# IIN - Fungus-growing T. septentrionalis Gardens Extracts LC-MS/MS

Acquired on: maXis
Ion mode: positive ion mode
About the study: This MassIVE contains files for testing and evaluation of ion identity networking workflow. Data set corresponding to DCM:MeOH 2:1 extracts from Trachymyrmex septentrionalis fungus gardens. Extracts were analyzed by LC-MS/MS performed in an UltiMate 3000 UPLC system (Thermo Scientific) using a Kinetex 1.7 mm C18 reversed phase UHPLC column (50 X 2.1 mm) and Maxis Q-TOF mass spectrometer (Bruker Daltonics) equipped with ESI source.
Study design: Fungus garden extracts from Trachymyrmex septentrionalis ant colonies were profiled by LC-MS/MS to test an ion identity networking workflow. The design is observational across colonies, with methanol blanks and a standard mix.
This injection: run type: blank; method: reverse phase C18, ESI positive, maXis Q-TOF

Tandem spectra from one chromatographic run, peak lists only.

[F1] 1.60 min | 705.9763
{"mz": [268.9878, 406.8396, 478.9691, 535.9610, 538.6833, 556.2439, 556.9564, 562.0100, 581.9552, 582.0164, 602.0165, 602.9878, 622.0355, 644.0053, 645.0333, 666.9849, 685.8964, 705.9672],
 "height": [176, 140, 140, 121, 144, 112, 140, 135, 129, 261, 1000, 250, 299, 436, 163, 123, 138, 655]}

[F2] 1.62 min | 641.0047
{"mz": [239.1178, 358.0985, 391.9741, 459.7672, 519.9280, 538.8190, 540.0246, 541.0266, 582.0522, 583.0337, 601.8968, 602.0312, 602.9507, 603.0488, 622.0360, 630.9662, 632.0208, 637.9476],
 "height": [175, 167, 146, 149, 202, 186, 286, 186, 156, 172, 167, 1000, 188, 541, 204, 196, 223, 164]}

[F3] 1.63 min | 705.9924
{"mz": [234.9220, 296.8203, 305.9127, 384.9383, 538.0021, 582.0362, 582.1612, 583.0143, 601.9645, 602.0464, 603.0554, 621.9458, 622.0693, 639.9465, 644.0414, 650.9259, 663.3644, 685.9686],
 "height": [197, 158, 199, 163, 114, 124, 195, 151, 117, 706, 119, 168, 170, 187, 1000, 165, 178, 129]}

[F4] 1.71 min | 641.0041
{"mz": [301.1393, 313.1774, 386.7994, 395.7123, 398.9529, 422.2798, 518.0059, 519.9042, 520.0152, 547.6676, 558.9568, 561.9779, 582.0424, 601.9174, 602.0121, 603.0143, 603.0488, 615.1290],
 "height": [202, 202, 293, 208, 306, 208, 173, 167, 271, 243, 208, 224, 297, 271, 1000, 426, 237, 259]}

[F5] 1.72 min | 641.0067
{"mz": [206.9686, 232.9220, 457.9915, 458.8496, 476.9928, 496.9628, 518.0014, 538.8337, 539.9930, 558.0524, 562.0176, 582.0057, 601.9070, 602.0181, 602.9622, 603.0271, 622.0364, 624.0325],
 "height": [118, 183, 139, 114, 162, 158, 295, 121, 207, 153, 123, 469, 162, 1000, 123, 344, 116, 183]}

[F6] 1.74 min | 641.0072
{"mz": [240.9097, 331.2086, 339.2217, 407.9096, 477.1768, 477.9732, 494.8452, 517.9849, 539.9628, 540.0233, 558.9571, 601.9323, 602.0160, 603.0051, 621.9761, 622.0172, 637.9742, 640.9989],
 "height": [91, 191, 115, 91, 81, 81, 121, 113, 86, 233, 143, 162, 1000, 246, 121, 123, 103, 331]}

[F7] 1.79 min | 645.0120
{"mz": [296.0135, 298.9765, 352.9676, 382.9336, 408.8718, 442.9782, 488.7577, 509.6768, 512.8059, 515.9068, 558.1004, 560.7095, 583.0198, 601.9940, 602.0511, 602.9791],
 "height": [462, 366, 882, 430, 527, 710, 742, 731, 731, 688, 1000, 624, 860, 795, 624, 602]}

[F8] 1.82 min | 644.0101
{"mz": [192.9516, 246.9762, 364.0331, 414.9537, 435.9875, 493.9234, 518.0172, 536.7133, 538.0167, 554.9708, 562.0060, 582.0147, 582.0582, 602.0283, 603.0305, 619.9609, 639.9830, 644.0188],
 "height": [89, 65, 96, 74, 86, 62, 74, 68, 69, 57, 70, 57, 65, 775, 221, 57, 158, 1000]}

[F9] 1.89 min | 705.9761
{"mz": [274.9184, 398.8781, 441.7959, 495.1121, 511.9746, 512.8978, 582.0352, 599.9610, 602.0098, 603.0303, 622.0269, 644.0113, 644.9742, 659.9418, 665.9550, 685.9378, 686.0490, 705.9759],
 "height": [131, 129, 141, 114, 122, 129, 122, 116, 378, 131, 127, 1000, 170, 120, 260, 135, 191, 892]}

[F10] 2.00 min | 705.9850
{"mz": [320.2888, 330.9897, 415.6631, 451.9975, 462.7017, 602.0203, 622.0469, 629.4553, 640.9849, 643.8739, 644.0129, 645.0038, 645.0742, 647.7400, 658.0462, 685.9422, 685.9861, 686.9920],
 "height": [65, 101, 118, 118, 90, 256, 139, 83, 101, 71, 1000, 261, 82, 72, 90, 131, 76, 83]}

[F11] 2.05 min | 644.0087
{"mz": [208.0103, 284.8748, 288.9353, 313.9594, 315.0729, 393.9571, 400.3942, 461.9894, 465.0653, 466.8007, 522.9782, 582.0234, 602.0274, 604.0239, 605.0591, 640.0019, 641.0750, 643.9993],
 "height": [90, 109, 127, 133, 88, 87, 92, 90, 88, 103, 94, 152, 1000, 92, 96, 185, 136, 703]}

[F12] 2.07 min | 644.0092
{"mz": [186.9504, 285.9483, 290.8756, 456.0528, 500.0361, 518.0819, 582.0301, 582.0550, 583.0190, 599.9973, 601.9444, 602.0092, 602.1462, 602.9361, 603.0387, 638.9541, 639.8925, 640.9701],
 "height": [216, 189, 290, 184, 162, 164, 156, 260, 189, 184, 216, 1000, 178, 241, 331, 181, 175, 186]}

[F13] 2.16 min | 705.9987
{"mz": [220.9223, 356.9968, 420.2070, 420.8318, 435.9857, 456.0021, 519.9764, 545.9020, 583.0171, 602.0075, 602.0640, 622.0344, 622.0815, 644.0469, 657.9149, 685.9429, 685.9913, 706.0021],
 "height": [157, 107, 119, 100, 157, 109, 154, 131, 200, 320, 389, 122, 126, 352, 117, 111, 400, 1000]}

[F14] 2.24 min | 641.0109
{"mz": [253.1284, 290.2019, 310.9778, 320.9560, 321.0031, 330.9934, 413.9133, 456.0125, 488.9136, 493.5747, 509.2581, 517.9633, 582.0458, 601.9171, 602.0109, 602.1342, 602.1763, 603.0092],
 "height": [88, 75, 93, 122, 164, 75, 89, 87, 75, 78, 102, 130, 90, 85, 1000, 90, 149, 336]}

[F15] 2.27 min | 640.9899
{"mz": [307.3341, 310.9696, 328.9177, 368.0344, 408.9272, 416.9427, 459.6657, 479.9697, 517.8141, 520.0133, 601.9587, 602.0264, 602.0774, 603.0468, 604.0042, 604.0793, 621.9689, 639.4590],
 "height": [115, 159, 186, 138, 103, 109, 161, 107, 146, 107, 252, 1000, 543, 184, 153, 93, 107, 91]}

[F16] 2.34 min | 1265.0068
{"mz": [141.0669, 225.0863, 267.1762, 529.0798, 585.0650, 622.0408, 633.0883, 643.9577, 644.0454, 644.1110, 747.4833, 776.2963, 790.5527, 893.0595, 1019.9119, 1094.0612, 1141.0421, 1194.1155],
 "height": [147, 131, 106, 101, 86, 67, 68, 140, 1000, 74, 82, 101, 71, 98, 122, 86, 91, 113]}

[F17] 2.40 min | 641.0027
{"mz": [304.8375, 394.8704, 446.8501, 503.0506, 517.9947, 521.9787, 535.3174, 539.9359, 562.1371, 601.9069, 601.9907, 602.0446, 602.1552, 603.0142, 603.1107, 622.0543, 622.1385, 638.9782],
 "height": [118, 133, 182, 253, 224, 120, 253, 133, 128, 334, 826, 1000, 297, 145, 160, 138, 221, 165]}

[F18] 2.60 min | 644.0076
{"mz": [165.9495, 180.8808, 274.9293, 329.9706, 376.9507, 393.9807, 457.8163, 517.8989, 518.0187, 521.9875, 540.0078, 562.0494, 599.9453, 602.0407, 603.0179, 604.0266, 641.0450, 644.0162],
 "height": [176, 147, 139, 161, 178, 228, 149, 159, 203, 149, 253, 155, 207, 863, 317, 141, 151, 1000]}

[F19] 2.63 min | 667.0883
{"mz": [289.9578, 393.9673, 415.9463, 455.9646, 456.0116, 477.9300, 478.0043, 539.9434, 540.0255, 541.0291, 558.0030, 622.0316, 622.1608, 622.2236, 623.0097, 623.0446, 623.9919, 624.0507],
 "height": [15, 17, 16, 18, 15, 17, 28, 26, 86, 13, 31, 1000, 26, 27, 105, 125, 31, 33]}

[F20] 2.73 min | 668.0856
{"mz": [393.9637, 455.9935, 477.9433, 477.9921, 478.0136, 539.9332, 539.9990, 540.0795, 557.9517, 558.0539, 621.8354, 622.0023, 622.0356, 622.2127, 622.2834, 622.9279, 623.0343, 624.0225],
 "height": [28, 31, 27, 38, 39, 36, 87, 30, 26, 34, 145, 1000, 973, 52, 36, 57, 210, 51]}

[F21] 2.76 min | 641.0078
{"mz": [120.9758, 330.9923, 332.7975, 365.1178, 409.8602, 468.8033, 518.0461, 540.0660, 573.9481, 582.9871, 594.0527, 601.9659, 602.0358, 602.9598, 603.0031, 603.0544, 604.0699, 622.0436],
 "height": [180, 143, 185, 204, 163, 222, 178, 200, 230, 156, 211, 894, 1000, 213, 156, 152, 241, 311]}

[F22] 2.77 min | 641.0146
{"mz": [299.0161, 299.9403, 394.7416, 396.9995, 415.9563, 438.9622, 458.0068, 459.0700, 501.9437, 515.9721, 518.0367, 537.9807, 539.9778, 581.9521, 601.9916, 603.0289, 618.0184, 641.0208],
 "height": [167, 157, 134, 159, 171, 140, 142, 150, 157, 146, 181, 148, 173, 221, 1000, 219, 190, 355]}

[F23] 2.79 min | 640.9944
{"mz": [191.9717, 227.9342, 248.9806, 288.0048, 311.9401, 331.2091, 369.1566, 413.2696, 508.0474, 526.2642, 563.0124, 601.9020, 601.9812, 602.0454, 602.9808, 603.0420, 604.0392, 617.9755],
 "height": [119, 101, 91, 71, 83, 82, 74, 73, 76, 74, 79, 75, 306, 1000, 90, 430, 74, 81]}

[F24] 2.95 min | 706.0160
{"mz": [269.9502, 408.7208, 446.9537, 449.0843, 497.1894, 498.8227, 512.8345, 539.9769, 601.9541, 601.9823, 607.9561, 614.0618, 622.1714, 643.8870, 644.0186, 644.9175, 644.9832, 685.9017],
 "height": [103, 101, 89, 82, 133, 91, 89, 80, 156, 161, 86, 143, 97, 89, 1000, 80, 118, 85]}

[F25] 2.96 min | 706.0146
{"mz": [359.1758, 488.4782, 550.6334, 559.0580, 582.0068, 601.9862, 602.0983, 602.9653, 622.0034, 622.0958, 628.0494, 643.8816, 643.9935, 644.8651, 644.9450, 645.0042, 645.0516, 645.9843],
 "height": [112, 109, 108, 83, 168, 78, 80, 129, 83, 102, 134, 89, 1000, 108, 70, 235, 71, 92]}

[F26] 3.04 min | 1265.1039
{"mz": [174.0707, 267.1308, 339.1753, 546.2077, 574.7749, 582.8708, 603.1261, 622.0349, 628.3060, 643.9679, 644.0397, 645.0369, 645.0678, 881.7200, 971.8901, 978.1049, 1028.8311, 1136.8806],
 "height": [75, 105, 108, 111, 75, 115, 126, 73, 96, 295, 1000, 168, 178, 108, 102, 85, 79, 81]}

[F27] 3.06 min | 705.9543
{"mz": [167.9955, 458.8465, 476.9657, 517.1016, 538.0703, 602.0674, 603.0754, 622.0447, 641.0793, 643.8014, 643.8855, 643.9404, 643.9759, 644.0239, 644.9047, 645.0277, 647.9590, 685.9736],
 "height": [100, 88, 99, 86, 128, 152, 110, 94, 138, 113, 83, 180, 294, 1000, 111, 202, 100, 146]}

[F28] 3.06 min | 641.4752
{"mz": [229.9754, 311.9527, 311.9705, 355.8182, 393.9916, 455.9775, 475.9867, 517.9855, 518.0166, 539.9982, 582.0336, 601.9576, 602.0271, 602.0924, 602.2162, 602.9835, 603.0621, 618.0131],
 "height": [158, 173, 152, 158, 165, 167, 156, 236, 195, 212, 255, 199, 1000, 483, 191, 214, 156, 164]}

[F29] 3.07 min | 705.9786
{"mz": [185.9893, 282.8735, 300.8597, 399.4414, 442.9424, 463.2395, 565.1575, 601.9384, 602.1442, 604.7910, 616.1174, 623.9836, 643.9938, 644.0776, 645.0281, 645.1534, 646.0169, 685.9389],
 "height": [98, 113, 103, 75, 83, 129, 80, 105, 77, 103, 70, 68, 1000, 218, 80, 108, 83, 86]}

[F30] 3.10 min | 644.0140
{"mz": [348.7596, 372.9804, 374.0658, 394.0221, 415.2977, 455.9929, 517.9780, 518.0205, 540.0303, 562.9049, 581.9873, 582.0331, 599.8230, 602.0394, 602.0983, 639.9984, 641.0481, 644.0134],
 "height": [119, 160, 133, 127, 126, 166, 109, 160, 108, 117, 99, 123, 124, 1000, 101, 140, 119, 682]}

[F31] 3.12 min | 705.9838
{"mz": [198.9400, 376.7819, 479.7869, 527.8043, 552.1533, 601.9836, 602.0316, 621.8827, 622.0192, 624.7979, 641.5272, 643.9111, 644.0024, 644.1285, 644.2401, 644.9903, 646.0011, 679.0131],
 "height": [74, 90, 74, 129, 76, 122, 70, 105, 124, 87, 70, 81, 1000, 113, 84, 148, 72, 87]}

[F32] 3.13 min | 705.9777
{"mz": [172.0318, 274.9076, 288.9642, 293.0435, 456.9005, 540.0479, 582.0012, 593.9477, 602.0824, 602.8722, 609.7796, 643.9213, 644.0046, 644.0596, 644.9095, 644.9822, 645.0685, 657.2632],
 "height": [108, 134, 94, 104, 84, 75, 89, 92, 92, 98, 88, 95, 1000, 395, 94, 298, 229, 82]}

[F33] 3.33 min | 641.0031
{"mz": [151.0738, 273.0756, 289.8967, 290.9612, 451.7874, 506.8956, 528.9433, 540.0411, 556.6713, 599.9656, 601.8982, 602.0082, 602.0775, 602.1286, 602.9999, 603.0542, 603.1171, 622.1227],
 "height": [220, 262, 168, 173, 184, 192, 184, 187, 236, 194, 281, 1000, 501, 295, 376, 414, 274, 161]}

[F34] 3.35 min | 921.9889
{"mz": [104.8863, 214.8818, 247.0788, 248.9935, 260.9171, 301.1349, 413.1039, 529.1881, 539.1119, 556.3450, 565.7599, 621.1722, 622.0312, 644.0016, 673.6376, 791.9940, 799.8745, 901.4528],
 "height": [381, 265, 392, 503, 453, 359, 282, 337, 376, 381, 376, 442, 359, 1000, 276, 326, 271, 315]}

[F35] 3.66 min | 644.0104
{"mz": [121.0222, 246.9994, 286.9495, 314.9326, 396.9727, 405.0359, 478.1248, 520.9808, 538.0005, 541.9918, 561.9825, 602.0136, 602.1098, 603.0284, 619.9519, 637.9456, 639.9681, 644.0050],
 "height": [265, 120, 151, 141, 136, 164, 135, 125, 161, 239, 120, 1000, 119, 329, 125, 201, 148, 737]}

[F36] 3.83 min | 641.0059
{"mz": [100.9624, 231.0766, 290.8906, 331.2131, 357.1632, 445.1180, 449.8466, 471.1726, 472.6888, 490.4128, 517.9814, 522.9321, 540.0324, 561.9966, 602.0303, 603.0000, 603.0483, 637.9694],
 "height": [156, 141, 149, 154, 127, 134, 129, 167, 131, 144, 235, 132, 132, 124, 1000, 229, 247, 137]}

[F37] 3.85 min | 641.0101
{"mz": [273.9318, 397.9612, 456.0073, 497.1735, 499.9682, 502.2096, 528.8632, 540.0099, 542.8672, 542.9523, 552.7870, 582.0367, 602.0011, 602.0251, 602.9802, 603.0444, 622.0266, 641.0018],
 "height": [200, 168, 215, 161, 161, 146, 157, 202, 206, 155, 168, 271, 1000, 895, 157, 243, 183, 563]}

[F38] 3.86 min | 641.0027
{"mz": [181.0072, 220.9691, 269.0197, 331.0002, 413.9570, 504.7480, 518.0521, 521.9807, 539.8038, 541.0074, 558.9158, 562.9604, 581.9914, 601.9929, 602.0392, 602.9597, 603.0334, 625.0699],
 "height": [140, 181, 195, 137, 135, 217, 214, 195, 145, 125, 169, 125, 169, 877, 1000, 289, 369, 125]}

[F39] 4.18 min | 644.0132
{"mz": [212.9912, 267.9263, 286.9818, 342.9467, 357.1090, 362.1484, 369.2271, 383.0283, 518.0182, 581.9919, 582.0220, 600.7260, 602.0137, 602.0809, 602.2893, 602.9818, 603.0311, 638.9587],
 "height": [173, 152, 211, 159, 138, 155, 138, 136, 217, 152, 148, 142, 1000, 605, 138, 144, 177, 173]}

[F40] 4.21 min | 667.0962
{"mz": [291.9373, 299.2411, 332.9853, 393.9666, 415.9854, 456.0460, 475.9377, 476.0291, 477.9821, 539.9507, 539.9924, 541.0300, 558.0176, 622.0069, 623.0141, 623.0417, 624.0134, 660.0255],
 "height": [19, 16, 19, 17, 19, 15, 16, 26, 50, 23, 95, 31, 40, 1000, 121, 113, 43, 16]}

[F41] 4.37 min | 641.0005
{"mz": [224.0630, 224.9490, 242.1722, 274.9559, 310.9962, 455.9276, 460.8310, 520.0216, 540.0232, 541.9978, 552.6912, 563.0136, 565.0870, 602.0362, 602.9830, 620.0074, 637.9624, 640.9982],
 "height": [156, 110, 191, 161, 139, 146, 156, 144, 210, 119, 127, 113, 108, 1000, 223, 174, 153, 474]}

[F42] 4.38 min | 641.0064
{"mz": [286.9279, 309.1385, 309.9247, 351.9563, 373.8008, 381.1519, 431.9783, 448.0816, 456.9886, 507.1118, 507.8157, 537.7396, 601.2679, 601.9375, 602.0183, 602.9910, 603.0554, 606.7303],
 "height": [95, 178, 182, 139, 147, 154, 119, 124, 167, 163, 122, 130, 135, 161, 1000, 150, 158, 104]}

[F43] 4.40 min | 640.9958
{"mz": [208.9565, 313.2116, 328.9944, 457.0966, 519.0037, 535.8174, 539.9822, 554.9252, 556.1972, 560.7613, 582.0155, 602.0173, 602.9956, 603.0577, 619.9610, 623.0374, 631.0075, 632.1677],
 "height": [79, 86, 93, 79, 103, 74, 86, 92, 77, 84, 153, 1000, 142, 70, 71, 146, 100, 110]}

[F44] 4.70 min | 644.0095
{"mz": [136.9332, 331.9740, 415.9446, 435.1832, 448.7550, 508.0853, 511.0708, 540.0273, 561.9781, 582.0458, 584.0521, 602.0262, 602.0793, 603.0421, 622.0488, 639.9239, 640.9579, 644.0069],
 "height": [132, 114, 143, 125, 122, 189, 116, 139, 192, 201, 127, 575, 177, 143, 171, 149, 135, 1000]}

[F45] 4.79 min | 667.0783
{"mz": [393.9447, 414.9727, 456.0116, 459.9615, 476.0049, 477.9819, 478.9853, 539.9124, 539.9457, 540.0121, 541.0024, 557.8692, 558.0170, 621.8581, 622.0411, 623.0260, 623.0577, 624.0450],
 "height": [35, 21, 25, 20, 34, 41, 22, 21, 31, 64, 21, 24, 27, 26, 1000, 170, 121, 29]}

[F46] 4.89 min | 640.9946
{"mz": [99.9867, 188.9280, 248.9790, 326.8196, 373.1393, 381.2672, 396.1861, 445.0534, 446.9872, 540.0062, 567.9473, 582.0197, 585.0370, 585.1646, 599.9611, 602.0275, 603.0295, 622.0363],
 "height": [118, 170, 158, 132, 123, 114, 119, 137, 118, 260, 193, 142, 147, 119, 142, 1000, 161, 158]}

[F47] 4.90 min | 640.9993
{"mz": [128.9673, 327.0833, 339.9850, 382.8175, 455.9201, 460.6952, 468.9757, 479.1424, 533.9650, 556.2177, 564.9704, 568.9860, 580.2427, 602.0126, 603.0096, 603.1064, 637.3698, 640.9990],
 "height": [205, 173, 284, 202, 180, 208, 208, 208, 227, 230, 221, 290, 214, 1000, 183, 233, 268, 246]}

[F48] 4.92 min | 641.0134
{"mz": [162.9299, 168.8755, 230.9027, 279.1091, 291.0128, 300.9916, 303.0720, 478.0506, 525.0110, 531.0240, 534.9602, 540.0200, 553.0125, 602.0253, 602.0564, 602.1387, 603.0145, 603.0756],
 "height": [190, 195, 184, 173, 254, 234, 159, 166, 173, 155, 173, 166, 184, 918, 1000, 341, 254, 232]}

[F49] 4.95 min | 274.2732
{"mz": [102.0689, 102.0963, 106.0896, 107.0840, 164.9302, 171.0406, 212.2375, 229.2326, 230.2614, 231.2371, 231.2657, 256.2074, 256.2750, 256.8905, 258.2848],
 "height": [138, 427, 510, 113, 168, 138, 141, 138, 223, 183, 152, 84, 1000, 145, 138]}

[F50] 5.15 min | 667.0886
{"mz": [139.9605, 395.9631, 430.8051, 455.9978, 475.9510, 476.0179, 477.9557, 477.9939, 539.9760, 557.9852, 622.0003, 622.0687, 622.1874, 622.9855, 623.0408, 623.0925, 623.9974, 624.0662],
 "height": [36, 42, 40, 47, 41, 52, 41, 44, 122, 44, 1000, 890, 89, 150, 237, 126, 41, 47]}

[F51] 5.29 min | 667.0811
{"mz": [115.1068, 123.0874, 299.2759, 331.9189, 477.9743, 539.9741, 540.0172, 557.9682, 621.8497, 621.9095, 621.9990, 622.0431, 622.0946, 622.1664, 622.2170, 622.9769, 623.0281, 623.1216],
 "height": [52, 74, 61, 53, 150, 138, 82, 55, 76, 138, 830, 1000, 453, 208, 87, 98, 217, 91]}

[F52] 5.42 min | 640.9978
{"mz": [251.1162, 303.0337, 415.9531, 426.9894, 440.3598, 468.9898, 477.9644, 477.9940, 496.8609, 518.8149, 540.0577, 554.8826, 556.9786, 557.9507, 583.9907, 587.1267, 602.0334, 603.0245],
 "height": [185, 264, 268, 195, 359, 234, 222, 155, 268, 210, 179, 404, 213, 195, 155, 185, 1000, 198]}

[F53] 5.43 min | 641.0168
{"mz": [121.9782, 136.0149, 212.9184, 328.0467, 348.2519, 477.9335, 496.8936, 502.0040, 509.1087, 517.9050, 518.6092, 539.9976, 557.8536, 596.9926, 601.9935, 602.0617, 602.1014, 631.0338],
 "height": [242, 137, 186, 129, 133, 166, 115, 135, 192, 164, 162, 119, 166, 129, 1000, 279, 141, 158]}

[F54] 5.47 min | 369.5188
{"mz": [147.9488, 151.1662, 159.1208, 186.0229, 202.1250, 229.9424, 237.1112, 243.0511, 272.9517, 290.9549, 298.9526, 302.8307, 308.2112, 309.9205, 311.1822, 312.3301, 313.9280, 326.2086],
 "height": [616, 616, 768, 720, 608, 712, 688, 824, 512, 640, 1000, 504, 912, 512, 448, 656, 616, 448]}

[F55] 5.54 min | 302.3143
{"mz": [95.0921, 101.0140, 106.0757, 135.1268, 169.1049, 204.1031, 212.9253, 222.1824, 284.2801, 290.0328],
 "height": [914, 981, 990, 886, 771, 781, 1000, 429, 429, 286]}

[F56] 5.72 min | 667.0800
{"mz": [125.9829, 224.9202, 338.1384, 455.9800, 475.9739, 476.0055, 476.9409, 524.4941, 539.9363, 539.9926, 540.0198, 621.8389, 621.9064, 622.0212, 622.3920, 622.9944, 623.0518, 641.0714],
 "height": [41, 40, 39, 60, 48, 41, 40, 55, 49, 70, 56, 59, 65, 1000, 44, 118, 133, 43]}

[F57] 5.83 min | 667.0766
{"mz": [267.9008, 268.9308, 339.2801, 383.2463, 509.4789, 523.4114, 524.4697, 539.9514, 540.0080, 542.0836, 557.8530, 603.0062, 621.8992, 622.0339, 622.9553, 623.0409, 623.2202, 624.0027],
 "height": [39, 41, 39, 40, 40, 68, 66, 90, 188, 52, 40, 44, 159, 1000, 51, 179, 49, 63]}

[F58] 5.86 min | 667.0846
{"mz": [97.1016, 136.9298, 137.1398, 174.8773, 243.9431, 267.9554, 299.2180, 337.0077, 351.0281, 468.9502, 478.0130, 523.4838, 524.5400, 540.0066, 621.9700, 622.0469, 623.0637, 629.0978],
 "height": [42, 40, 37, 41, 35, 41, 34, 42, 36, 39, 46, 93, 44, 59, 195, 1000, 160, 43]}

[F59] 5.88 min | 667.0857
{"mz": [137.1268, 220.9562, 267.0685, 289.9479, 393.9664, 413.9161, 477.9963, 523.4543, 524.4783, 531.2857, 540.0116, 557.8586, 558.0521, 601.9972, 621.9386, 622.0243, 623.0211, 624.0116],
 "height": [43, 42, 41, 65, 65, 54, 99, 111, 49, 49, 95, 44, 100, 91, 228, 1000, 173, 61]}

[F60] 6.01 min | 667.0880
{"mz": [116.0713, 203.0042, 229.0305, 311.1440, 351.9493, 412.0702, 457.9607, 474.1183, 496.0132, 509.4465, 523.4572, 524.4150, 524.4717, 539.9761, 540.0215, 622.0179, 623.0331, 624.0724],
 "height": [70, 46, 41, 50, 64, 43, 42, 47, 43, 47, 131, 84, 141, 52, 57, 1000, 229, 46]}

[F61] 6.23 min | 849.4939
{"mz": [234.9864, 277.9365, 299.2587, 299.3099, 300.2546, 300.2876, 359.8649, 431.1643, 435.2634, 502.2852, 526.8318, 529.0930, 548.0570, 552.1094, 622.1030, 651.0197, 742.8607, 766.4559],
 "height": [110, 93, 1000, 111, 286, 179, 85, 85, 81, 76, 84, 82, 77, 89, 106, 84, 81, 78]}

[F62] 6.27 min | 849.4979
{"mz": [229.1538, 233.1097, 257.0110, 299.2332, 299.2690, 300.2639, 365.2083, 400.0238, 426.6884, 430.6931, 435.2315, 479.3479, 506.8551, 515.2238, 531.2858, 567.1860, 580.7411, 783.4510],
 "height": [99, 78, 88, 267, 1000, 204, 83, 78, 96, 91, 81, 78, 100, 94, 84, 83, 83, 101]}

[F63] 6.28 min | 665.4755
{"mz": [123.1007, 125.9916, 225.2150, 268.2586, 286.2273, 331.9519, 352.0526, 481.3163, 523.4563, 524.4614, 524.5457, 540.0212, 541.0310, 621.9418, 622.0092, 622.0275, 622.1169, 623.0286],
 "height": [125, 121, 94, 113, 133, 93, 114, 94, 406, 103, 155, 114, 93, 189, 980, 1000, 225, 227]}

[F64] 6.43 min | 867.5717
{"mz": [123.0480, 142.0280, 150.0548, 166.0225, 168.0651, 184.0273, 184.0496, 186.0762, 193.0988, 248.0277, 266.0470, 284.0538, 291.0809, 292.0844, 299.2594, 309.0891, 327.1026, 573.2343],
 "height": [226, 232, 299, 279, 530, 224, 299, 234, 480, 370, 250, 232, 780, 266, 285, 321, 1000, 323]}

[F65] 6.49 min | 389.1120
{"mz": [130.9316, 149.0418, 150.8876, 167.0611, 207.0303, 208.0323, 223.0637, 224.0612, 225.0385, 226.0396, 227.0098, 227.0378, 266.9735, 281.0501, 282.0479, 299.0634, 301.0413, 324.8650],
 "height": [141, 168, 103, 86, 539, 275, 460, 158, 1000, 383, 120, 267, 164, 266, 187, 500, 113, 111]}

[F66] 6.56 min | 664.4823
{"mz": [109.1095, 111.1235, 268.2639, 478.9384, 509.4830, 523.3920, 523.4904, 524.4884, 524.5342, 525.4866, 525.5255, 540.0549, 602.0615, 621.9615, 622.0535, 623.0668, 623.1279, 640.0016],
 "height": [126, 156, 161, 87, 119, 84, 849, 280, 198, 149, 87, 87, 80, 116, 1000, 270, 100, 130]}

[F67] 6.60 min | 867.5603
{"mz": [150.0572, 151.0863, 168.0714, 184.0185, 184.0417, 193.1019, 231.0571, 248.0225, 249.0462, 266.0203, 266.0609, 284.0550, 291.0716, 292.0781, 309.0843, 327.0871, 440.1783, 602.0461],
 "height": [342, 189, 1000, 237, 536, 499, 307, 348, 440, 335, 281, 442, 506, 141, 313, 377, 154, 131]}

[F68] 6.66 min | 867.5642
{"mz": [126.0550, 142.0105, 166.0278, 168.0662, 169.0682, 184.0345, 193.1113, 249.0654, 266.0400, 273.0518, 284.0627, 291.0657, 292.0731, 299.2556, 309.0332, 309.0894, 327.0836, 527.6551],
 "height": [154, 178, 268, 1000, 235, 349, 199, 240, 165, 169, 275, 254, 151, 189, 166, 289, 181, 150]}

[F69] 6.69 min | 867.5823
{"mz": [126.0529, 151.0729, 151.0826, 168.0620, 169.0623, 184.0358, 193.0869, 193.1067, 248.0105, 248.0349, 249.0446, 249.0666, 266.0414, 291.0708, 299.2487, 309.0735, 327.0945, 573.2052],
 "height": [156, 140, 192, 1000, 213, 695, 142, 169, 205, 224, 232, 345, 331, 484, 146, 195, 290, 147]}

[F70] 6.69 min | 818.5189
{"mz": [208.2504, 216.0655, 299.2598, 315.1102, 371.1786, 451.2028, 455.6953, 487.1645, 523.4811, 524.4607, 536.6852, 564.5190, 576.2923, 621.9951, 718.1830, 753.3178, 758.1599, 760.0956],
 "height": [74, 113, 214, 81, 90, 105, 77, 87, 1000, 93, 177, 197, 84, 85, 103, 95, 83, 87]}

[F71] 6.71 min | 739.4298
{"mz": [170.9068, 180.0701, 211.0792, 233.0671, 247.2353, 265.0386, 315.1928, 317.1915, 411.9208, 436.0126, 457.3245, 473.1575, 479.9705, 550.9706, 620.6076, 695.9755, 697.6318, 739.4261],
 "height": [60, 58, 46, 49, 43, 47, 38, 55, 57, 46, 47, 68, 71, 46, 49, 96, 69, 1000]}

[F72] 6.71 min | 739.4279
{"mz": [152.0863, 168.0635, 218.0314, 254.0100, 353.2475, 390.9852, 435.1582, 435.1822, 453.2081, 459.0356, 466.8336, 506.4165, 524.4428, 668.0200, 680.3470, 737.0118, 737.9158, 739.4190],
 "height": [38, 38, 37, 37, 51, 37, 41, 36, 44, 35, 37, 42, 34, 48, 47, 37, 38, 1000]}

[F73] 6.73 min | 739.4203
{"mz": [164.0115, 184.0822, 209.1438, 225.0159, 280.2702, 298.2087, 333.2751, 358.9052, 391.1593, 393.0028, 424.2324, 435.2073, 497.2328, 497.2802, 519.2430, 523.2971, 606.2187, 739.4109],
 "height": [131, 94, 135, 120, 100, 84, 89, 100, 133, 90, 129, 96, 119, 96, 84, 98, 89, 1000]}

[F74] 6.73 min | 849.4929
{"mz": [109.1046, 127.0390, 158.9163, 286.2554, 290.9712, 299.2021, 299.2585, 300.2431, 300.2813, 301.2036, 301.2743, 325.9816, 326.1092, 350.2635, 383.0819, 500.2448, 523.4757, 741.2712],
 "height": [75, 71, 75, 88, 71, 68, 1000, 195, 186, 69, 95, 86, 83, 101, 73, 82, 142, 86]}
